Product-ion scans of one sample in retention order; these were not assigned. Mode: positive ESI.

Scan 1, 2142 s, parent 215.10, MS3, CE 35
Major, above 30% of base peak: m/z 198.159
Moderate, 10-30%: m/z 197.107

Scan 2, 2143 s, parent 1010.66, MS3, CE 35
Major, above 30% of base peak: m/z 995.652 998.521
Moderate, 10-30%: m/z 996.449
Minor, below 10%: m/z 704.106 896.208 986.523 992.485

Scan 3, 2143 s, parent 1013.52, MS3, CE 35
Major, above 30% of base peak: m/z 303.067 978.658 980.030 984.561 990.205 991.542 993.521 996.790
Moderate, 10-30%: m/z 644.271 1001.682

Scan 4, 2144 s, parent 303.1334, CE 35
Major, above 30% of base peak: m/z 285.121

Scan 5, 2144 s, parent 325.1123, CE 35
Major, above 30% of base peak: m/z 268.252 288.876
Moderate, 10-30%: m/z 269.157 271.072 307.041
Minor, below 10%: m/z 144.993 162.800 252.989 258.263 259.043

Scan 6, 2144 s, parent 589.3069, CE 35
Major, above 30% of base peak: m/z 553.305 571.291
Minor, below 10%: m/z 427.316 438.321 456.169 474.321 505.277 535.208

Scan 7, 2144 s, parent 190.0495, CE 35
Major, above 30% of base peak: m/z 171.897
Minor, below 10%: m/z 144.083

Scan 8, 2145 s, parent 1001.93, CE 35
Major, above 30% of base peak: m/z 983.444 984.433 986.689 989.688
Moderate, 10-30%: m/z 965.854 975.061 978.804 980.796 981.799 987.646

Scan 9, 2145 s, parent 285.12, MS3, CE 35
Major, above 30% of base peak: m/z 195.036
Moderate, 10-30%: m/z 207.152 225.241 267.213
Minor, below 10%: m/z 221.108 224.377 237.174 249.224 255.231

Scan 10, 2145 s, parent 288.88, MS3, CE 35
Major, above 30% of base peak: m/z 107.158 127.031 195.082 207.033 271.066
Moderate, 10-30%: m/z 171.141 179.242 224.857 229.343 253.210

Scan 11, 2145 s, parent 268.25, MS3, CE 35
Major, above 30% of base peak: m/z 212.064
Moderate, 10-30%: m/z 213.091
Minor, below 10%: m/z 252.164

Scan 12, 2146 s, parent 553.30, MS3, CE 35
Major, above 30% of base peak: m/z 505.432 535.415
Moderate, 10-30%: m/z 402.221 517.482
Minor, below 10%: m/z 289.153 392.276 410.361 419.864 438.236 479.515

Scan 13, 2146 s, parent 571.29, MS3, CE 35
Major, above 30% of base peak: m/z 553.397
Moderate, 10-30%: m/z 505.371 535.435
Minor, below 10%: m/z 198.051 427.205 438.101

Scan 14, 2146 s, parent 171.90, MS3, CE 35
Major, above 30% of base peak: m/z 143.945
Moderate, 10-30%: m/z 162.062

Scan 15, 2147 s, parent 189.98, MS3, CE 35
Major, above 30% of base peak: m/z 172.000
Minor, below 10%: m/z 144.019

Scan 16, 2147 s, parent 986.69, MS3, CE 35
Major, above 30% of base peak: m/z 959.175 969.053 973.858
Moderate, 10-30%: m/z 781.459 811.723 922.515
Minor, below 10%: m/z 580.055

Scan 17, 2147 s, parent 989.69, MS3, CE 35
Major, above 30% of base peak: m/z 965.503 975.126 977.659
Moderate, 10-30%: m/z 963.353 967.123 972.406 973.336 975.933 978.817
Minor, below 10%: m/z 627.193

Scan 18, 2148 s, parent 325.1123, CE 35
Major, above 30% of base peak: m/z 289.049
Moderate, 10-30%: m/z 268.230 269.284 271.095 288.324 307.027
Minor, below 10%: m/z 127.025 223.048 246.853 253.057

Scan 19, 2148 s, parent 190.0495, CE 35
Major, above 30% of base peak: m/z 171.998
Minor, below 10%: m/z 144.023

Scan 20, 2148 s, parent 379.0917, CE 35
Major, above 30% of base peak: m/z 190.104 252.077
Minor, below 10%: m/z 253.167 289.088 343.278 360.219 361.327

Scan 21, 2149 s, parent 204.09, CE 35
Major, above 30% of base peak: m/z 113.928 137.976 167.912 186.080
Moderate, 10-30%: m/z 95.938 125.930 143.950 156.015
Minor, below 10%: m/z 127.028 149.964

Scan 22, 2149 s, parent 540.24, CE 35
Major, above 30% of base peak: m/z 376.103 481.443 486.038 498.323 504.350 522.205 527.695 531.129
Moderate, 10-30%: m/z 318.742 459.011

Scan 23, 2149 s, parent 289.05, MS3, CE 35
Major, above 30% of base peak: m/z 241.344 253.019 270.813
Moderate, 10-30%: m/z 108.924 126.937 187.106 203.138 224.973 229.065 243.037

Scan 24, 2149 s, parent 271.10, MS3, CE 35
Major, above 30% of base peak: m/z 165.055 241.367 243.134 253.141
Moderate, 10-30%: m/z 126.871 240.652

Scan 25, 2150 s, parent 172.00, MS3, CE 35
Major, above 30% of base peak: m/z 144.030
Moderate, 10-30%: m/z 161.973

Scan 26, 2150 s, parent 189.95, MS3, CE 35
Major, above 30% of base peak: m/z 171.837
Minor, below 10%: m/z 144.081

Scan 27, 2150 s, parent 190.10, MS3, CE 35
Major, above 30% of base peak: m/z 171.933

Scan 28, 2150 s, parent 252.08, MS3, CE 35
Major, above 30% of base peak: m/z 137.999 177.139 191.992 216.070 234.098
Moderate, 10-30%: m/z 109.010 133.092 148.921 188.119 204.283

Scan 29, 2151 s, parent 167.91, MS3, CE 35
Major, above 30% of base peak: m/z 109.968 125.937 150.015
Moderate, 10-30%: m/z 121.994 126.944 137.949 140.091
Minor, below 10%: m/z 82.128 107.984 108.881

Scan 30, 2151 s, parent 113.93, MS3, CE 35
Major, above 30% of base peak: m/z 95.921

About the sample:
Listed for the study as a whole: food metagenome, blank sample
Acquired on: LTQ-FT (Thermo Fisher Scientific)
Run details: food: Honey; organism: food metagenome
Dataset: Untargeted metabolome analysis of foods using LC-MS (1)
